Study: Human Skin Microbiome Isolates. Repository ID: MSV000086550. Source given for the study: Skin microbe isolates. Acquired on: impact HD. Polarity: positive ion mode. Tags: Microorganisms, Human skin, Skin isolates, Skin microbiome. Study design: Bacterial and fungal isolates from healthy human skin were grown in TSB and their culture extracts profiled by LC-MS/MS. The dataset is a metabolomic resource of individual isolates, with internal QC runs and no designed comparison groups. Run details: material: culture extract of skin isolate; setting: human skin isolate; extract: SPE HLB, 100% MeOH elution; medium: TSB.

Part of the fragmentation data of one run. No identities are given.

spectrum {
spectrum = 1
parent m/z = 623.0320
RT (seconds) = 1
# m/e, Relative intensity (%)
287.936, 4
289.931, 6
329.947, 4
331.944, 12
351.951, 8
373.955, 4
393.964, 22
395.959, 5
413.970, 13
415.966, 13
455.983, 19
457.979, 6
475.989, 20
477.986, 38
540.004, 100
541.008, 9
558.015, 30
623.032, 90
}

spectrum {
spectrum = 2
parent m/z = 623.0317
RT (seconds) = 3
# m/e, Relative intensity (%)
287.934, 4
289.930, 7
329.947, 5
331.944, 11
333.938, 4
351.951, 9
353.946, 5
393.964, 21
413.970, 15
415.966, 13
455.982, 20
457.979, 6
475.988, 20
477.986, 40
540.004, 100
541.005, 9
558.014, 33
623.032, 94
}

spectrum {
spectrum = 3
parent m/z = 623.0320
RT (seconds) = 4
# m/e, Relative intensity (%)
289.930, 6
291.927, 4
331.943, 12
351.951, 8
353.947, 5
373.957, 4
393.963, 20
395.959, 4
413.970, 14
415.966, 14
455.983, 20
457.978, 6
475.990, 23
477.985, 36
540.004, 100
541.008, 11
558.016, 34
623.032, 91
}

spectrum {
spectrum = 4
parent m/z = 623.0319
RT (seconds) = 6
# m/e, Relative intensity (%)
269.924, 4
289.931, 6
291.927, 4
311.938, 4
331.945, 12
351.950, 9
353.948, 5
393.964, 22
413.971, 15
415.966, 13
455.983, 21
457.978, 6
475.990, 21
477.985, 38
540.004, 100
541.006, 10
558.015, 31
623.032, 93
}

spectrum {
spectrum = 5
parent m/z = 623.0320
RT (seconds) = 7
# m/e, Relative intensity (%)
289.930, 8
290.917, 6
329.950, 5
331.944, 12
351.951, 8
353.946, 5
393.964, 22
395.960, 5
413.970, 15
415.966, 13
455.982, 19
457.978, 6
475.990, 23
477.985, 38
540.004, 100
541.005, 10
558.014, 31
623.032, 96
}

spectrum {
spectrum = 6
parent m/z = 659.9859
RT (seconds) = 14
# m/e, Relative intensity (%)
90.944, 7
172.958, 6
177.038, 7
191.057, 100
192.057, 7
200.020, 6
207.034, 19
219.065, 38
226.934, 9
235.041, 9
240.951, 7
316.944, 4
317.013, 5
327.040, 9
341.058, 6
354.996, 5
365.101, 4
387.162, 7
}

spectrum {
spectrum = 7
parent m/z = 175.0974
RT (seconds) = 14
# m/e, Relative intensity (%)
70.029, 100
82.965, 6
84.047, 4
91.023, 4
100.978, 12
102.995, 5
112.058, 5
112.972, 3
114.995, 4
115.058, 3
116.042, 8
118.058, 7
118.991, 17
130.073, 15
133.008, 11
137.004, 11
158.068, 4
175.096, 10
}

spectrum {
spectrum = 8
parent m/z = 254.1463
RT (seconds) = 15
# m/e, Relative intensity (%)
70.029, 4
97.045, 1
98.029, 12
122.069, 4
125.044, 23
126.047, 1
154.050, 2
166.111, 4
167.096, 41
168.099, 3
169.110, 1
194.109, 12
195.093, 100
196.097, 7
197.106, 2
220.091, 1
237.118, 1
254.147, 9
}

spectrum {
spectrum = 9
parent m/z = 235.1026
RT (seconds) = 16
# m/e, Relative intensity (%)
70.029, 5
81.011, 3
82.019, 9
83.027, 6
93.013, 7
110.042, 100
111.045, 4
121.012, 4
137.045, 3
138.041, 3
149.047, 3
154.050, 6
162.080, 16
166.038, 6
190.077, 2
207.106, 7
217.091, 8
235.103, 54
}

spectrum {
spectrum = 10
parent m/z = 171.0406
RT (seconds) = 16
# m/e, Relative intensity (%)
77.004, 1
79.020, 2
80.016, 2
81.024, 2
94.033, 2
96.050, 2
106.035, 7
107.041, 1
123.040, 3
124.048, 9
134.034, 100
135.037, 13
137.021, 1
152.047, 20
153.050, 2
171.041, 2
}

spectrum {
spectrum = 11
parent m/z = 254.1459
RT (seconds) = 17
# m/e, Relative intensity (%)
70.029, 4
97.045, 2
98.029, 14
122.069, 4
125.044, 24
126.047, 1
154.050, 2
166.111, 4
167.095, 42
168.098, 3
169.110, 1
194.109, 13
195.093, 100
196.097, 7
197.106, 2
220.090, 2
237.119, 1
254.146, 9
}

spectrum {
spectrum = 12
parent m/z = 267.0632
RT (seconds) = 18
# m/e, Relative intensity (%)
70.029, 11
84.048, 6
98.029, 5
110.042, 18
115.059, 5
119.008, 4
127.059, 15
136.036, 100
137.021, 9
137.037, 8
141.041, 4
165.079, 4
176.034, 4
183.129, 5
203.060, 4
211.090, 15
211.127, 6
267.064, 4
}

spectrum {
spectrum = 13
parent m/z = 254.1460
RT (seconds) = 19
# m/e, Relative intensity (%)
70.029, 4
97.045, 2
98.029, 13
110.042, 2
122.069, 3
125.044, 23
154.050, 2
166.111, 4
167.095, 42
168.099, 3
169.110, 1
194.109, 13
195.093, 100
196.096, 7
197.106, 2
220.090, 2
237.118, 1
254.146, 9
}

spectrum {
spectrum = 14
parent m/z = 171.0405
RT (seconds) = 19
# m/e, Relative intensity (%)
70.029, 1
77.004, 2
79.020, 2
80.016, 2
81.023, 2
94.033, 2
96.049, 2
106.036, 6
107.041, 1
123.040, 3
124.048, 10
125.051, 1
134.034, 100
135.037, 12
137.021, 2
152.046, 18
153.050, 2
171.041, 2
}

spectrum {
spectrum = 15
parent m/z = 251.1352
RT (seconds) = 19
# m/e, Relative intensity (%)
70.029, 4
82.019, 3
93.013, 2
98.029, 13
110.042, 33
122.068, 4
125.044, 23
154.049, 3
166.040, 3
166.111, 4
167.095, 42
168.098, 2
178.112, 10
194.109, 15
195.093, 100
196.096, 3
223.138, 2
251.135, 6
}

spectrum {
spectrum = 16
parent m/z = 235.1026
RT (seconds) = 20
# m/e, Relative intensity (%)
70.029, 5
81.011, 4
82.019, 9
83.027, 5
93.013, 7
110.042, 100
111.045, 4
121.012, 4
137.045, 3
138.041, 3
146.035, 8
149.046, 3
154.050, 6
162.080, 19
166.038, 6
207.105, 9
217.091, 9
235.103, 62
}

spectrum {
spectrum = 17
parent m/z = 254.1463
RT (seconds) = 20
# m/e, Relative intensity (%)
70.029, 5
84.048, 3
97.045, 2
98.029, 13
110.042, 3
122.069, 3
125.043, 22
129.075, 2
154.049, 2
166.111, 5
167.095, 45
168.099, 3
194.109, 16
195.093, 100
196.096, 7
197.105, 2
220.089, 2
254.146, 11
}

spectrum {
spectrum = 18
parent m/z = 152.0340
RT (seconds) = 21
# m/e, Relative intensity (%)
77.004, 10
79.021, 10
80.016, 13
94.034, 16
106.035, 22
108.013, 34
109.019, 12
110.006, 47
123.039, 22
123.064, 10
124.048, 10
127.023, 20
133.024, 12
134.033, 94
135.004, 100
135.032, 11
150.052, 50
152.033, 28
}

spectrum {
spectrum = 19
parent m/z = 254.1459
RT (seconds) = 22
# m/e, Relative intensity (%)
70.029, 3
97.044, 2
98.029, 13
110.042, 1
122.069, 4
125.044, 23
126.046, 1
154.050, 2
166.111, 5
167.095, 47
168.098, 3
194.109, 17
195.093, 100
196.096, 7
197.103, 1
220.090, 2
237.118, 2
254.146, 11
}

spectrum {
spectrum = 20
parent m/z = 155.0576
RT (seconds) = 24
# m/e, Relative intensity (%)
70.029, 62
82.032, 40
83.037, 2
85.007, 15
95.029, 2
98.026, 4
99.060, 10
107.031, 3
108.039, 3
110.031, 5
123.026, 5
124.035, 9
127.059, 37
128.060, 3
130.039, 3
138.029, 4
153.042, 6
155.058, 100
}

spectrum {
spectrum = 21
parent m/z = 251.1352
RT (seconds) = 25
# m/e, Relative intensity (%)
70.029, 3
98.029, 10
110.042, 16
122.069, 3
125.044, 21
154.050, 2
166.039, 1
166.111, 2
167.095, 33
168.098, 1
178.112, 6
194.109, 8
195.093, 100
196.096, 4
223.138, 1
237.118, 1
251.135, 3
}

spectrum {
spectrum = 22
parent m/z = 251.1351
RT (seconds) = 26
# m/e, Relative intensity (%)
70.029, 3
82.019, 2
83.027, 2
93.013, 2
98.029, 10
110.042, 35
122.069, 3
125.044, 21
154.050, 2
166.038, 4
167.095, 32
178.112, 12
194.109, 6
195.093, 100
196.096, 5
223.138, 3
234.108, 2
251.135, 7
}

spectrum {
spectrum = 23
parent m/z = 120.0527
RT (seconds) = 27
# m/e, Relative intensity (%)
77.004, 28
78.007, 6
91.022, 46
93.037, 6
95.018, 31
102.017, 13
103.024, 100
104.026, 17
105.015, 12
117.030, 5
118.036, 9
120.053, 23
}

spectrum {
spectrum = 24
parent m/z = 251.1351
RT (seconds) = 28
# m/e, Relative intensity (%)
70.029, 4
82.019, 2
83.027, 3
86.064, 3
93.013, 3
98.029, 9
110.042, 49
120.052, 3
122.069, 3
125.043, 21
166.038, 3
167.095, 30
178.112, 13
194.109, 6
195.093, 100
196.096, 4
223.138, 4
251.135, 9
}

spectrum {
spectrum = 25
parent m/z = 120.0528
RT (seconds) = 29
# m/e, Relative intensity (%)
65.003, 8
77.004, 29
78.007, 5
80.999, 5
91.022, 45
93.037, 6
95.019, 15
102.015, 7
103.023, 100
104.028, 19
105.015, 14
118.035, 9
120.052, 21
}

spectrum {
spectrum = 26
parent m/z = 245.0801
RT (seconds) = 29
# m/e, Relative intensity (%)
70.029, 4
84.011, 2
84.048, 3
98.028, 1
110.042, 1
113.079, 1
120.053, 2
125.044, 47
126.047, 2
141.078, 2
153.042, 2
153.078, 13
153.122, 1
181.076, 100
182.079, 6
183.086, 2
198.148, 2
226.144, 2
}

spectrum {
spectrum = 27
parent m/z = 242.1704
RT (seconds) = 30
# m/e, Relative intensity (%)
70.029, 7
84.047, 30
85.006, 13
86.063, 19
112.047, 24
113.005, 14
113.078, 54
114.014, 7
125.044, 42
141.077, 78
152.119, 39
153.078, 9
169.074, 9
170.082, 12
180.117, 10
181.076, 100
197.145, 46
225.142, 67
}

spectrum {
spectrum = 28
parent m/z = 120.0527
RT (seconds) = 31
# m/e, Relative intensity (%)
65.003, 2
77.005, 32
78.007, 3
80.999, 2
91.022, 49
92.026, 7
93.037, 5
95.019, 16
102.015, 7
103.023, 100
104.027, 9
105.015, 9
106.018, 3
118.037, 7
120.053, 13
}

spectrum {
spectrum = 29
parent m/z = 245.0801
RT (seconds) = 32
# m/e, Relative intensity (%)
70.029, 3
84.011, 2
84.048, 4
98.029, 1
110.042, 2
113.079, 2
120.053, 2
125.044, 36
126.046, 1
129.076, 1
141.077, 3
142.079, 2
153.078, 10
153.122, 1
181.076, 100
182.079, 7
198.148, 1
226.147, 2
}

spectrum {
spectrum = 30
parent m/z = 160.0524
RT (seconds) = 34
# m/e, Relative intensity (%)
91.023, 1
105.039, 2
115.026, 25
116.030, 2
117.029, 19
118.035, 3
130.038, 100
131.043, 11
132.054, 26
133.027, 1
133.056, 2
140.024, 2
142.040, 9
143.048, 31
144.050, 3
158.037, 5
160.052, 37
}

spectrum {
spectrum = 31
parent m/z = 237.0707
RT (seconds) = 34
# m/e, Relative intensity (%)
91.022, 6
94.034, 9
104.019, 5
107.019, 10
110.042, 7
117.029, 4
118.037, 51
119.041, 3
120.017, 17
120.053, 3
128.023, 4
132.018, 17
136.050, 36
146.035, 100
147.038, 6
148.015, 8
150.031, 5
174.033, 31
}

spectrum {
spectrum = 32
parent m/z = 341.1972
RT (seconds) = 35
# m/e, Relative intensity (%)
70.029, 23
84.047, 13
110.042, 8
115.058, 5
127.060, 87
129.075, 42
141.076, 9
155.058, 100
156.058, 6
169.075, 19
169.111, 13
186.103, 19
204.116, 17
226.101, 14
230.096, 7
244.150, 6
275.159, 8
283.128, 12
}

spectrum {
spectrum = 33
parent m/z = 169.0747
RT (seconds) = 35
# m/e, Relative intensity (%)
70.029, 100
72.009, 24
92.025, 5
96.050, 22
98.029, 31
103.024, 11
104.028, 25
109.046, 3
120.052, 6
121.056, 26
124.049, 6
130.040, 4
134.034, 7
139.061, 4
141.077, 9
152.047, 5
154.049, 7
169.075, 53
}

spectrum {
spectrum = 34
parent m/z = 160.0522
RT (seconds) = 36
# m/e, Relative intensity (%)
91.023, 2
92.989, 2
103.025, 2
105.039, 2
115.025, 21
116.027, 2
117.029, 14
118.035, 3
130.038, 100
131.043, 12
132.054, 27
133.026, 1
133.058, 2
142.040, 7
143.048, 31
144.050, 2
158.037, 4
160.053, 39
}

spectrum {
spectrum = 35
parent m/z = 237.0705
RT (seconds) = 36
# m/e, Relative intensity (%)
84.048, 6
91.023, 9
94.034, 12
104.019, 5
107.019, 24
110.042, 15
118.037, 55
120.017, 21
120.053, 5
130.039, 4
132.018, 20
136.049, 42
146.035, 100
147.037, 6
148.015, 8
150.030, 6
174.034, 32
235.101, 7
}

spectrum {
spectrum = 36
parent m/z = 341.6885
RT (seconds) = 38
# m/e, Relative intensity (%)
70.029, 28
84.047, 9
110.042, 6
127.059, 93
129.075, 26
130.060, 8
141.077, 11
147.088, 8
155.058, 100
156.059, 6
169.075, 9
169.112, 12
186.103, 11
204.115, 31
226.101, 13
254.136, 7
275.158, 10
283.127, 6
}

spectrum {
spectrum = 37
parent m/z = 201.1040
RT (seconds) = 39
# m/e, Relative intensity (%)
70.029, 11
84.048, 22
86.064, 100
98.945, 18
103.023, 9
110.042, 19
111.024, 9
113.005, 7
114.012, 10
114.064, 17
126.064, 21
128.080, 28
130.039, 18
141.078, 8
153.078, 34
155.095, 9
156.054, 11
173.106, 24
}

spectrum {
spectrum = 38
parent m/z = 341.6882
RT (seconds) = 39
# m/e, Relative intensity (%)
70.029, 23
84.047, 10
110.041, 6
127.060, 99
128.063, 8
129.075, 25
130.060, 8
141.077, 11
147.089, 9
155.058, 100
156.060, 7
169.076, 12
169.112, 14
186.103, 9
204.115, 33
226.102, 14
254.134, 7
275.157, 12
}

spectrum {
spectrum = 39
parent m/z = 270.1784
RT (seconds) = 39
# m/e, Relative intensity (%)
70.030, 5
86.063, 6
98.029, 23
110.039, 4
112.058, 4
113.078, 7
129.076, 3
130.975, 4
138.102, 11
141.077, 11
166.101, 13
183.128, 72
184.131, 5
210.142, 3
211.126, 100
212.129, 9
253.152, 5
270.178, 15
}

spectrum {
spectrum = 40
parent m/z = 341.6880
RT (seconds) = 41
# m/e, Relative intensity (%)
70.029, 22
84.048, 7
127.060, 100
128.063, 6
129.075, 18
130.059, 8
141.077, 10
147.088, 9
155.058, 99
156.061, 7
169.074, 6
169.111, 11
183.128, 9
186.104, 7
204.115, 29
226.102, 11
254.135, 6
275.158, 11
}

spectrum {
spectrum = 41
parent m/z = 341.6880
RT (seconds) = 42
# m/e, Relative intensity (%)
70.029, 20
84.048, 6
127.059, 98
128.063, 6
129.075, 15
130.060, 6
141.076, 9
147.089, 6
155.058, 100
156.061, 8
169.075, 6
169.111, 8
183.129, 8
186.104, 7
204.116, 22
226.101, 9
275.156, 7
283.128, 5
}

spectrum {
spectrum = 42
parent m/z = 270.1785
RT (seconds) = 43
# m/e, Relative intensity (%)
70.029, 3
84.047, 3
86.063, 6
98.029, 24
110.037, 4
113.078, 6
120.052, 3
130.976, 4
138.102, 10
141.077, 10
155.056, 2
166.100, 13
183.128, 70
184.131, 6
211.126, 100
212.129, 9
253.150, 5
270.178, 16
}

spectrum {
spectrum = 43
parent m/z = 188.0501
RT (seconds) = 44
# m/e, Relative intensity (%)
91.022, 22
103.024, 3
115.026, 36
116.031, 7
117.030, 17
118.037, 100
119.040, 6
128.024, 2
140.024, 2
141.032, 2
142.040, 26
143.048, 70
144.054, 25
145.059, 2
146.035, 32
147.038, 2
155.038, 3
170.038, 11
}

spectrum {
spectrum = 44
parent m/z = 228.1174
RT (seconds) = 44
# m/e, Relative intensity (%)
69.035, 2
70.029, 5
84.047, 8
85.006, 22
86.063, 10
96.049, 11
110.042, 4
113.005, 11
113.078, 60
124.048, 6
125.045, 2
141.077, 100
142.079, 4
156.056, 2
159.068, 3
169.075, 14
186.069, 3
211.089, 13
}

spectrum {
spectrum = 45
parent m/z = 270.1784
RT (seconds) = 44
# m/e, Relative intensity (%)
70.029, 3
84.047, 3
86.063, 6
98.029, 23
110.039, 4
113.079, 7
120.052, 3
138.102, 13
141.077, 11
166.100, 15
182.145, 3
183.128, 71
184.132, 6
211.126, 100
212.129, 9
225.153, 3
253.150, 6
270.178, 17
}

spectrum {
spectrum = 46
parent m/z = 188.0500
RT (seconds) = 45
# m/e, Relative intensity (%)
91.022, 25
103.024, 2
115.025, 42
116.031, 7
117.029, 18
118.037, 100
119.040, 5
127.027, 2
128.024, 2
140.024, 2
142.040, 27
143.048, 75
144.055, 22
145.058, 2
146.035, 26
147.039, 2
155.037, 3
170.038, 10
}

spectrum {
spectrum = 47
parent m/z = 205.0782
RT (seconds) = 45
# m/e, Relative intensity (%)
91.022, 8
115.026, 20
116.030, 3
117.030, 13
118.037, 100
119.040, 5
130.038, 16
132.054, 27
142.040, 21
143.048, 44
144.056, 39
145.058, 2
146.035, 84
147.038, 4
159.068, 13
160.052, 3
170.038, 17
188.050, 12
}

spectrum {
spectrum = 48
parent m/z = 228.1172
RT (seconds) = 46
# m/e, Relative intensity (%)
69.035, 2
70.029, 5
84.048, 5
85.006, 23
86.064, 12
96.049, 12
110.042, 3
113.006, 10
113.078, 54
114.082, 3
115.058, 2
124.048, 4
141.077, 100
142.079, 3
143.048, 3
169.075, 14
186.070, 3
211.088, 14
}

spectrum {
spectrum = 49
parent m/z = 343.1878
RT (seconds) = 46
# m/e, Relative intensity (%)
70.029, 31
84.047, 10
86.064, 7
110.043, 4
127.059, 100
128.062, 4
129.075, 14
130.039, 3
130.059, 4
141.076, 4
147.088, 4
155.058, 67
156.060, 6
169.074, 4
183.128, 13
204.116, 6
284.126, 3
286.164, 3
}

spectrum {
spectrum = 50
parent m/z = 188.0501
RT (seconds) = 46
# m/e, Relative intensity (%)
91.022, 22
103.024, 2
115.026, 40
116.031, 8
117.030, 18
118.037, 100
119.040, 6
127.027, 2
128.023, 3
140.025, 2
142.040, 26
143.048, 69
144.055, 22
145.058, 2
146.035, 26
147.038, 2
155.037, 4
170.038, 8
}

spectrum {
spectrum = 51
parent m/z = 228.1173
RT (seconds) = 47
# m/e, Relative intensity (%)
69.033, 2
70.030, 4
84.047, 5
85.006, 28
86.063, 14
96.050, 14
113.006, 13
113.078, 62
114.082, 3
115.057, 3
124.049, 6
141.077, 100
142.080, 5
143.047, 2
156.055, 2
169.075, 15
186.070, 3
211.089, 18
}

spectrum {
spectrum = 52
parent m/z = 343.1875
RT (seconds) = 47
# m/e, Relative intensity (%)
70.030, 35
84.047, 7
86.063, 11
110.042, 6
116.042, 3
127.060, 100
128.063, 7
129.075, 12
130.037, 3
141.077, 5
155.058, 74
156.060, 5
169.076, 4
183.128, 15
204.115, 4
211.126, 3
284.125, 3
286.162, 3
}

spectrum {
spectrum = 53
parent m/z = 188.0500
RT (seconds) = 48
# m/e, Relative intensity (%)
91.022, 23
92.025, 2
103.024, 2
115.025, 40
116.032, 7
117.030, 18
118.037, 100
119.041, 5
127.027, 2
128.024, 3
140.024, 2
141.031, 2
142.040, 26
143.048, 74
144.055, 22
146.035, 26
155.037, 3
170.038, 10
}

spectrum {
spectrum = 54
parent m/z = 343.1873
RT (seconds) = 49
# m/e, Relative intensity (%)
70.029, 29
84.047, 9
86.064, 5
110.042, 5
127.059, 100
128.063, 8
129.075, 9
130.038, 5
139.061, 3
155.057, 71
156.061, 6
169.076, 4
183.128, 12
189.103, 4
240.154, 4
244.150, 3
284.126, 5
286.163, 5
}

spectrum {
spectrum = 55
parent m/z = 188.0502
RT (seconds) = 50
# m/e, Relative intensity (%)
91.022, 27
103.024, 2
115.025, 40
116.031, 8
117.029, 22
118.037, 100
119.040, 6
127.027, 2
128.024, 2
141.031, 2
142.040, 26
143.048, 81
144.055, 23
145.059, 2
146.035, 29
147.039, 2
155.037, 2
170.038, 9
}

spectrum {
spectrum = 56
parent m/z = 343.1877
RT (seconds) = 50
# m/e, Relative intensity (%)
70.029, 31
84.047, 8
86.064, 8
110.042, 5
120.052, 3
127.059, 100
128.063, 6
129.075, 14
130.038, 5
141.077, 3
155.058, 82
156.058, 6
171.088, 3
183.129, 17
186.102, 3
211.124, 3
284.124, 5
286.162, 4
}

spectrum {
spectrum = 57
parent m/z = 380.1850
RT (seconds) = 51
# m/e, Relative intensity (%)
70.030, 4
84.011, 5
84.047, 4
86.063, 9
95.029, 4
110.042, 82
111.045, 5
115.058, 3
120.052, 4
127.060, 3
129.039, 3
129.075, 8
136.050, 9
155.059, 3
156.053, 100
157.056, 6
197.109, 16
380.184, 14
}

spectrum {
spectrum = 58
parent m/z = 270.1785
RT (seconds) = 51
# m/e, Relative intensity (%)
70.029, 2
86.063, 4
98.029, 25
110.031, 3
113.078, 6
138.102, 13
141.077, 11
155.058, 2
165.116, 2
166.100, 14
182.144, 2
183.128, 73
184.131, 7
210.141, 2
211.126, 100
212.129, 8
253.150, 5
270.178, 17
}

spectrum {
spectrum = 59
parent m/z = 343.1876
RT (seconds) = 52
# m/e, Relative intensity (%)
70.029, 26
84.048, 7
86.063, 8
110.042, 4
120.053, 3
127.059, 100
128.062, 6
129.076, 12
141.077, 3
155.058, 73
156.060, 4
183.128, 14
189.102, 3
211.126, 3
240.154, 3
244.150, 3
284.127, 3
286.164, 3
}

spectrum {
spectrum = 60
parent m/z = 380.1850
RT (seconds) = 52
# m/e, Relative intensity (%)
70.029, 7
84.011, 5
84.047, 5
86.063, 13
95.028, 3
110.042, 97
111.045, 7
120.053, 5
127.059, 4
129.075, 5
136.050, 7
155.059, 3
156.053, 100
157.055, 7
197.108, 19
198.112, 3
269.145, 3
380.185, 17
}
